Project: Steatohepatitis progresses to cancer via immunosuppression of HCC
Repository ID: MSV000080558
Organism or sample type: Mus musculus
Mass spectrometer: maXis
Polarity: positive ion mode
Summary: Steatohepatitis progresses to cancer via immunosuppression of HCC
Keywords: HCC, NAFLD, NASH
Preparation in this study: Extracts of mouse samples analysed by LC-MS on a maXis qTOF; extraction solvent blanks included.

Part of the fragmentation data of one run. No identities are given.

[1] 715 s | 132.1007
{"mass_to_charge": [74.937, 86.094, 89.006, 89.998, 97.010, 100.014, 109.013, 110.016, 112.019, 121.965, 122.969, 123.965, 132.100],
 "intensity": [3, 28, 4, 4, 3, 3, 4, 4, 4, 100, 2, 11, 25]}

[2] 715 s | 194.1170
{"mass_to_charge": [123.965, 125.106, 135.043, 136.045, 136.086, 169.965, 194.114],
 "intensity": [7, 7, 25, 9, 11, 10, 100]}

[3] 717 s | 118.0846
{"mass_to_charge": [80.931, 94.940, 98.944, 100.073, 118.085],
 "intensity": [7, 12, 5, 8, 100]}

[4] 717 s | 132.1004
{"mass_to_charge": [86.079, 86.095, 98.004, 121.965, 123.962, 132.101],
 "intensity": [3, 26, 4, 100, 10, 35]}

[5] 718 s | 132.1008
{"mass_to_charge": [86.095, 87.097, 108.947, 109.017, 115.962, 121.965, 123.962, 132.101],
 "intensity": [28, 3, 4, 3, 6, 100, 24, 31]}

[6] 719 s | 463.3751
{"mass_to_charge": [121.060, 125.053, 139.069, 163.063, 165.137, 207.139, 210.985, 213.134, 221.155, 236.989, 239.093, 298.173, 306.215, 347.336, 359.298, 399.360, 417.364, 427.357, 429.363, 445.374, 460.449, 463.377],
 "intensity": [15, 9, 17, 9, 8, 8, 9, 9, 8, 8, 9, 11, 10, 8, 12, 8, 16, 9, 8, 14, 10, 100]}

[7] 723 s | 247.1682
{"mass_to_charge": [120.079, 124.087, 125.089, 188.988, 189.102, 216.119, 232.893, 247.168],
 "intensity": [12, 100, 9, 19, 9, 9, 5, 9]}

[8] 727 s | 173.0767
{"mass_to_charge": [130.062, 133.930, 150.975, 158.067, 173.077],
 "intensity": [33, 7, 5, 8, 100]}

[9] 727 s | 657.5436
{"mass_to_charge": [85.093, 123.114, 136.117, 194.130, 251.125, 266.257, 275.162, 336.982, 360.215, 383.143, 495.254, 508.360, 517.310, 549.459, 551.322, 588.535, 599.544, 606.164, 654.511, 655.398, 655.528, 657.545],
 "intensity": [3, 3, 3, 3, 3, 3, 3, 4, 3, 3, 8, 3, 3, 3, 6, 3, 4, 4, 4, 4, 88, 100]}

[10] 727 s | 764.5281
{"mass_to_charge": [101.068, 124.998, 184.073, 185.076, 186.079, 627.533, 760.589, 761.589, 762.543, 762.589, 762.874, 764.527],
 "intensity": [30, 5, 100, 7, 3, 3, 10, 23, 4, 8, 3, 16]}

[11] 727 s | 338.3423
{"mass_to_charge": [83.076, 86.099, 125.081, 149.131, 153.129, 157.019, 161.970, 163.146, 197.035, 224.060, 279.163, 290.225, 304.302, 321.319, 322.209, 322.327, 336.195, 336.312, 338.345],
 "intensity": [14, 12, 5, 11, 12, 11, 10, 13, 12, 8, 7, 6, 10, 22, 13, 7, 23, 15, 100]}

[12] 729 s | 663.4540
{"mass_to_charge": [99.080, 251.051, 264.273, 327.082, 383.143, 439.206, 440.210, 495.268, 496.267, 551.329, 552.340, 573.533, 607.392, 608.394, 627.550, 650.499, 651.536, 660.485, 660.558, 661.507, 661.581, 663.456],
 "intensity": [8, 10, 9, 21, 25, 42, 13, 52, 25, 41, 24, 7, 31, 14, 8, 8, 7, 19, 17, 46, 17, 100]}

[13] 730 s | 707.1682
{"mass_to_charge": [184.072, 223.060, 225.046, 226.047, 267.997, 297.088, 298.087, 303.018, 356.067, 357.067, 372.094, 373.099, 446.118, 447.120, 495.277, 551.329, 663.450, 703.519, 704.507, 705.476, 705.525, 707.163],
 "intensity": [55, 10, 15, 14, 9, 9, 10, 10, 19, 9, 13, 24, 10, 21, 14, 11, 27, 11, 25, 11, 16, 100]}

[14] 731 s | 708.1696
{"mass_to_charge": [184.070, 223.057, 227.046, 233.178, 299.073, 358.067, 372.105, 373.100, 383.143, 384.141, 439.201, 446.117, 496.264, 551.324, 552.327, 607.392, 663.462, 705.492, 705.533, 706.145, 706.490, 708.171],
 "intensity": [15, 9, 13, 9, 20, 15, 10, 11, 13, 10, 14, 10, 10, 16, 13, 16, 34, 16, 33, 25, 50, 100]}

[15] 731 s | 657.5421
{"mass_to_charge": [204.987, 205.163, 220.141, 241.132, 255.044, 305.246, 307.273, 337.254, 345.238, 346.251, 346.295, 356.208, 371.327, 424.966, 439.189, 551.326, 607.401, 608.447, 653.237, 655.426, 655.526, 657.547],
 "intensity": [3, 4, 4, 3, 3, 3, 3, 4, 3, 4, 3, 4, 3, 4, 5, 4, 4, 3, 3, 4, 100, 95]}

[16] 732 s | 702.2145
{"mass_to_charge": [184.072, 223.065, 225.044, 266.999, 281.049, 285.011, 299.064, 355.072, 357.064, 359.028, 371.104, 372.092, 373.090, 429.091, 430.091, 438.293, 445.117, 446.127, 698.951, 699.480, 699.516, 700.482],
 "intensity": [88, 69, 49, 30, 25, 50, 73, 76, 47, 69, 100, 20, 26, 55, 25, 23, 52, 29, 20, 39, 51, 21]}

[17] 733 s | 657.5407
{"mass_to_charge": [95.087, 99.079, 116.071, 159.093, 247.152, 251.046, 296.296, 358.232, 383.143, 383.298, 439.209, 495.270, 551.326, 607.380, 635.411, 640.370, 654.366, 654.520, 654.583, 655.384, 655.525, 657.536],
 "intensity": [6, 7, 7, 8, 6, 6, 6, 6, 9, 6, 6, 8, 6, 7, 6, 7, 8, 8, 6, 8, 98, 100]}

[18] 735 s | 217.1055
{"mass_to_charge": [133.929, 135.923, 136.091, 146.120, 159.948, 199.122, 217.108],
 "intensity": [25, 8, 8, 10, 8, 15, 100]}

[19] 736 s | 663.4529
{"mass_to_charge": [135.114, 264.273, 300.290, 327.075, 348.313, 383.138, 384.155, 439.203, 495.268, 496.267, 551.248, 551.330, 552.322, 553.332, 607.394, 608.394, 609.395, 648.625, 661.359, 661.468, 661.540, 663.456],
 "intensity": [4, 7, 4, 12, 4, 29, 11, 25, 65, 20, 7, 54, 11, 5, 26, 6, 5, 5, 5, 6, 12, 100]}

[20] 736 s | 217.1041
{"mass_to_charge": [133.932, 146.083, 169.949, 171.947, 171.989, 192.994, 217.107],
 "intensity": [19, 7, 10, 9, 8, 9, 100]}

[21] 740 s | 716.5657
{"mass_to_charge": [87.034, 184.072, 185.075, 186.075, 252.270, 253.271, 264.269, 265.271, 282.278, 283.279, 506.497, 518.498, 519.498, 521.512, 536.506, 537.507, 577.523, 578.517, 698.551, 699.562, 713.534, 714.395],
 "intensity": [3, 56, 5, 7, 14, 4, 100, 21, 11, 4, 5, 16, 7, 3, 36, 12, 9, 6, 50, 25, 4, 4]}

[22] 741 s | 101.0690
{"mass_to_charge": [91.005, 101.067],
 "intensity": [7, 100]}

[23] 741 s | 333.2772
{"mass_to_charge": [166.093, 169.119, 209.087, 224.886, 241.277, 281.904, 289.968, 296.077, 311.901, 333.273],
 "intensity": [7, 4, 5, 6, 5, 5, 4, 8, 7, 100]}

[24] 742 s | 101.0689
{"mass_to_charge": [76.930, 101.069],
 "intensity": [7, 100]}

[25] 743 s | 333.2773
{"mass_to_charge": [97.092, 157.014, 200.856, 218.196, 231.024, 241.987, 242.873, 246.219, 264.049, 268.129, 277.155, 277.217, 295.169, 314.288, 317.211, 317.295, 319.300, 331.251, 333.280],
 "intensity": [13, 7, 5, 8, 8, 6, 5, 8, 8, 10, 7, 9, 6, 9, 6, 17, 8, 9, 100]}

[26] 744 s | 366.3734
{"mass_to_charge": [83.082, 100.072, 111.078, 123.118, 135.116, 184.067, 193.025, 212.200, 264.263, 270.277, 279.128, 279.265, 284.292, 302.172, 304.155, 304.279, 311.305, 319.100, 349.349, 357.805, 364.224, 366.376],
 "intensity": [7, 17, 7, 13, 16, 9, 8, 13, 6, 9, 7, 18, 5, 8, 7, 14, 12, 8, 35, 8, 7, 100]}

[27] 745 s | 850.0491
{"mass_to_charge": [184.072, 186.150, 247.930, 248.908, 263.234, 305.946, 355.070, 385.278, 392.012, 451.955, 473.153, 502.245, 532.234, 549.311, 563.956, 656.998, 675.980, 808.004, 809.000, 847.573, 848.529, 850.051],
 "intensity": [23, 7, 12, 11, 8, 8, 7, 8, 8, 8, 8, 7, 11, 7, 12, 10, 9, 100, 14, 10, 11, 41]}

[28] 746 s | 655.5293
{"mass_to_charge": [117.077, 140.112, 165.976, 171.117, 218.980, 231.168, 265.848, 266.852, 275.135, 284.268, 373.063, 375.340, 399.157, 576.881, 592.161, 619.566, 637.481, 652.418, 652.514, 653.485, 653.515, 655.523],
 "intensity": [4, 3, 4, 3, 4, 5, 4, 3, 4, 4, 3, 4, 4, 4, 3, 5, 4, 5, 5, 5, 7, 100]}

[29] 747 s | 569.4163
{"mass_to_charge": [164.906, 194.088, 228.012, 249.027, 262.157, 282.268, 290.189, 299.182, 300.282, 312.150, 355.209, 369.341, 471.255, 495.241, 513.381, 527.493, 531.527, 532.029, 563.998, 567.415, 567.536, 569.417],
 "intensity": [4, 4, 4, 4, 6, 4, 9, 4, 4, 4, 4, 4, 6, 5, 5, 4, 4, 4, 4, 6, 4, 100]}

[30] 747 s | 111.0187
{"mass_to_charge": [88.002, 88.999, 92.927, 97.008, 98.002, 100.013, 100.946, 106.017, 107.010, 111.019],
 "intensity": [22, 18, 12, 100, 16, 20, 14, 16, 17, 20]}

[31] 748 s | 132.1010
{"mass_to_charge": [86.094, 107.008, 118.964, 121.964, 123.964, 132.099],
 "intensity": [27, 3, 2, 100, 15, 22]}

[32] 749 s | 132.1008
{"mass_to_charge": [86.093, 103.954, 109.021, 111.018, 115.967, 118.968, 121.965, 122.967, 123.962, 126.070, 126.965, 132.101],
 "intensity": [43, 3, 6, 3, 2, 3, 100, 3, 14, 3, 2, 31]}

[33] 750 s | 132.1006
{"mass_to_charge": [86.094, 97.005, 110.012, 111.020, 113.015, 115.965, 121.937, 121.964, 122.979, 123.961, 132.100],
 "intensity": [24, 4, 4, 5, 4, 2, 3, 100, 4, 23, 31]}

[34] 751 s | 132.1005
{"mass_to_charge": [86.094, 97.010, 121.965, 122.966, 123.961, 129.071, 132.101],
 "intensity": [29, 5, 100, 4, 17, 2, 11]}

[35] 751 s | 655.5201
{"mass_to_charge": [94.071, 135.079, 151.111, 156.071, 159.100, 181.121, 191.143, 206.139, 219.924, 339.307, 348.134, 386.717, 470.326, 470.389, 546.478, 589.440, 589.510, 613.495, 617.563, 618.552, 653.505, 655.526],
 "intensity": [3, 3, 4, 4, 3, 3, 3, 3, 3, 5, 4, 4, 3, 3, 3, 3, 4, 3, 4, 3, 22, 100]}

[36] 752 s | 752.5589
{"mass_to_charge": [81.070, 87.041, 99.077, 101.093, 108.083, 117.090, 166.129, 175.130, 184.073, 195.152, 233.175, 361.274, 364.257, 389.304, 392.293, 393.290, 484.283, 611.534, 612.544, 748.598, 749.587, 752.563],
 "intensity": [11, 15, 12, 12, 14, 22, 11, 28, 88, 11, 19, 76, 13, 17, 41, 13, 20, 19, 29, 17, 15, 100]}

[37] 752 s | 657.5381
{"mass_to_charge": [83.083, 106.071, 147.120, 208.122, 265.246, 304.974, 308.231, 355.275, 369.365, 490.273, 516.510, 525.853, 526.337, 565.436, 654.498, 654.562, 654.660, 655.396, 655.469, 655.527, 655.657, 657.542],
 "intensity": [3, 4, 4, 4, 3, 3, 4, 4, 4, 3, 4, 3, 4, 3, 6, 5, 3, 4, 12, 100, 3, 90]}

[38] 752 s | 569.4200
{"mass_to_charge": [144.934, 155.118, 164.919, 173.119, 200.896, 203.138, 227.176, 252.274, 283.282, 290.185, 319.304, 330.240, 370.771, 378.004, 468.381, 505.333, 528.434, 531.460, 533.428, 567.391, 567.480, 569.422],
 "intensity": [4, 7, 17, 4, 4, 4, 7, 5, 8, 13, 5, 4, 5, 6, 4, 5, 4, 6, 4, 10, 5, 100]}

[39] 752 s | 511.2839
{"mass_to_charge": [97.024, 116.962, 142.937, 144.933, 160.947, 193.198, 206.978, 264.273, 281.206, 300.284, 311.286, 341.302, 342.885, 344.989, 407.212, 410.197, 450.291, 467.357, 508.358, 508.542, 509.319, 511.282],
 "intensity": [5, 5, 100, 8, 12, 3, 5, 7, 4, 3, 5, 4, 4, 4, 3, 3, 5, 3, 8, 3, 4, 39]}

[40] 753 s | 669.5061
{"mass_to_charge": [141.135, 194.128, 195.808, 201.163, 263.165, 264.290, 273.971, 281.100, 282.281, 319.237, 347.298, 362.254, 580.128, 617.923, 648.632, 649.484, 649.621, 666.638, 667.493, 667.539, 667.639, 669.505],
 "intensity": [5, 6, 4, 4, 6, 6, 4, 4, 7, 4, 6, 7, 5, 4, 12, 5, 5, 23, 21, 10, 12, 100]}

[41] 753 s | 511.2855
{"mass_to_charge": [95.081, 97.097, 101.070, 142.938, 144.930, 174.991, 190.904, 191.970, 209.152, 232.052, 251.038, 322.130, 404.884, 478.407, 480.261, 490.467, 508.483, 508.788, 509.228, 509.365, 509.451, 511.285],
 "intensity": [6, 4, 4, 100, 12, 3, 4, 4, 4, 5, 3, 6, 4, 4, 4, 4, 3, 7, 4, 5, 4, 35]}

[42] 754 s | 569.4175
{"mass_to_charge": [108.056, 110.030, 138.062, 164.919, 180.052, 191.106, 192.105, 219.100, 233.115, 284.290, 290.182, 311.294, 328.235, 330.250, 393.182, 441.303, 509.282, 531.428, 567.371, 567.406, 567.547, 569.418],
 "intensity": [3, 5, 3, 10, 3, 4, 4, 11, 6, 3, 6, 3, 3, 3, 5, 4, 3, 3, 4, 9, 4, 100]}

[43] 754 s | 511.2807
{"mass_to_charge": [126.966, 131.070, 132.089, 136.074, 137.129, 142.937, 144.934, 160.948, 162.021, 174.142, 204.022, 285.057, 303.994, 339.290, 343.314, 371.137, 444.809, 486.316, 508.348, 509.193, 509.312, 511.285],
 "intensity": [4, 4, 4, 4, 3, 100, 14, 10, 4, 5, 4, 4, 4, 4, 5, 4, 4, 3, 4, 4, 4, 25]}

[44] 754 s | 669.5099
{"mass_to_charge": [130.940, 175.150, 264.268, 281.926, 283.287, 301.288, 311.288, 341.144, 359.257, 370.194, 630.607, 648.617, 648.652, 649.675, 650.642, 666.486, 666.656, 666.995, 667.423, 667.489, 667.639, 669.508],
 "intensity": [5, 6, 6, 6, 8, 5, 8, 6, 4, 5, 7, 5, 5, 7, 5, 7, 12, 5, 6, 23, 7, 100]}

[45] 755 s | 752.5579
{"mass_to_charge": [87.043, 115.073, 117.090, 131.085, 175.133, 184.073, 186.126, 244.164, 273.181, 331.211, 361.274, 362.275, 392.292, 409.263, 484.283, 505.334, 611.536, 679.471, 737.519, 748.575, 749.578, 752.566],
 "intensity": [13, 17, 25, 11, 17, 40, 21, 13, 17, 15, 71, 13, 39, 13, 21, 15, 18, 11, 13, 15, 14, 100]}

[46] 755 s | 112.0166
{"mass_to_charge": [83.994, 88.001, 89.000, 97.007, 100.011, 106.012, 107.012, 109.017],
 "intensity": [10, 85, 22, 75, 100, 69, 39, 26]}

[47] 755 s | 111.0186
{"mass_to_charge": [83.995, 88.003, 88.111, 97.008, 98.005, 100.009, 106.012, 109.016, 111.018],
 "intensity": [13, 83, 10, 100, 22, 11, 25, 18, 8]}

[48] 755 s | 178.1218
{"mass_to_charge": [98.100, 117.055, 121.066, 137.924, 147.072, 153.934, 178.120],
 "intensity": [8, 7, 12, 11, 7, 11, 100]}

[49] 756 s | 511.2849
{"mass_to_charge": [84.090, 142.028, 142.937, 160.963, 173.129, 241.179, 256.260, 288.960, 312.258, 338.270, 343.824, 364.789, 420.222, 422.356, 446.446, 471.796, 481.421, 508.376, 508.558, 509.321, 509.511, 511.282],
 "intensity": [6, 3, 100, 7, 4, 3, 4, 4, 3, 5, 7, 5, 4, 3, 4, 4, 3, 4, 4, 3, 3, 25]}

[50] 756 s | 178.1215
{"mass_to_charge": [119.050, 132.964, 137.107, 178.121],
 "intensity": [33, 11, 5, 100]}

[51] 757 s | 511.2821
{"mass_to_charge": [123.039, 142.025, 142.938, 159.117, 160.947, 165.129, 187.154, 202.817, 205.087, 243.217, 263.805, 282.273, 284.296, 296.799, 312.314, 339.294, 367.141, 369.898, 372.132, 405.415, 508.344, 511.280],
 "intensity": [3, 6, 100, 3, 3, 3, 3, 4, 3, 3, 5, 2, 2, 4, 3, 3, 2, 2, 3, 3, 3, 12]}

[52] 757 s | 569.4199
{"mass_to_charge": [87.042, 132.068, 141.069, 164.919, 177.096, 192.077, 200.897, 233.115, 235.130, 261.136, 282.281, 290.184, 291.185, 304.112, 311.303, 329.163, 347.246, 397.383, 554.458, 567.447, 567.475, 569.415],
 "intensity": [3, 4, 3, 29, 4, 4, 5, 10, 3, 4, 3, 11, 4, 3, 4, 4, 3, 4, 7, 6, 8, 100]}

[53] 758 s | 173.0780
{"mass_to_charge": [130.061, 133.931, 148.976, 151.942, 164.003, 173.077],
 "intensity": [18, 20, 7, 11, 7, 100]}

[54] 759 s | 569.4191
{"mass_to_charge": [83.082, 90.052, 108.053, 123.040, 142.937, 164.895, 164.919, 202.883, 216.184, 233.117, 263.245, 275.204, 280.146, 341.314, 379.213, 437.732, 515.253, 554.513, 567.361, 567.498, 567.626, 569.422],
 "intensity": [4, 4, 6, 4, 13, 5, 11, 4, 4, 7, 7, 5, 4, 4, 4, 4, 5, 5, 4, 5, 4, 100]}

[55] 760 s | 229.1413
{"mass_to_charge": [132.060, 148.083, 159.009, 161.107, 163.965, 186.979, 229.141],
 "intensity": [9, 19, 5, 7, 17, 4, 100]}

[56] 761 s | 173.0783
{"mass_to_charge": [130.059, 143.972, 173.079],
 "intensity": [8, 8, 100]}

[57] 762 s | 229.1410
{"mass_to_charge": [118.964, 119.970, 137.965, 142.989, 145.954, 148.974, 151.124, 155.974, 181.963, 181.990, 187.099, 189.117, 190.910, 200.978, 211.124, 229.142],
 "intensity": [9, 8, 11, 12, 6, 7, 4, 9, 5, 8, 16, 4, 7, 11, 8, 100]}

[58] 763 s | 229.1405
{"mass_to_charge": [84.041, 108.040, 119.975, 129.968, 142.992, 149.077, 157.094, 161.967, 162.998, 165.948, 172.086, 181.971, 186.976, 189.126, 201.154, 206.000, 211.131, 229.142],
 "intensity": [10, 10, 12, 7, 8, 8, 5, 6, 6, 7, 5, 7, 14, 15, 10, 6, 8, 100]}

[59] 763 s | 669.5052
{"mass_to_charge": [90.970, 182.222, 191.144, 199.097, 233.748, 264.271, 293.303, 347.260, 362.239, 364.254, 439.350, 546.438, 648.621, 649.642, 652.921, 653.448, 665.567, 666.642, 667.429, 667.498, 667.640, 669.509],
 "intensity": [3, 4, 4, 4, 3, 7, 3, 4, 3, 4, 3, 3, 12, 4, 4, 3, 4, 13, 6, 18, 8, 100]}

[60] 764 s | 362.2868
{"mass_to_charge": [79.051, 106.063, 107.075, 109.099, 133.973, 161.021, 161.110, 187.008, 198.069, 201.004, 243.106, 269.281, 278.144, 316.310, 323.723, 328.292, 333.149, 339.200],
 "intensity": [11, 100, 8, 5, 5, 7, 8, 5, 8, 6, 5, 5, 8, 10, 9, 7, 8, 10]}

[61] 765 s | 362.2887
{"mass_to_charge": [81.065, 95.087, 106.064, 107.064, 115.961, 140.003, 169.008, 189.987, 220.104, 222.116, 241.136, 285.099, 301.082, 319.167, 339.194, 360.243],
 "intensity": [7, 8, 100, 11, 5, 6, 5, 5, 6, 4, 7, 6, 8, 6, 8, 11]}

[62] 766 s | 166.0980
{"mass_to_charge": [120.076, 123.968, 124.084, 125.081, 126.086, 139.983, 147.090, 166.098],
 "intensity": [13, 4, 29, 30, 9, 9, 7, 100]}

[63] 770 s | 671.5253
{"mass_to_charge": [203.000, 229.173, 234.157, 263.165, 303.194, 347.256, 362.240, 364.267, 367.241, 382.033, 475.348, 632.629, 634.559, 635.502, 652.476, 654.528, 668.505, 668.578, 669.382, 669.411, 669.502, 671.525],
 "intensity": [3, 3, 3, 8, 4, 5, 3, 4, 3, 3, 3, 3, 3, 4, 3, 3, 5, 3, 4, 5, 81, 100]}
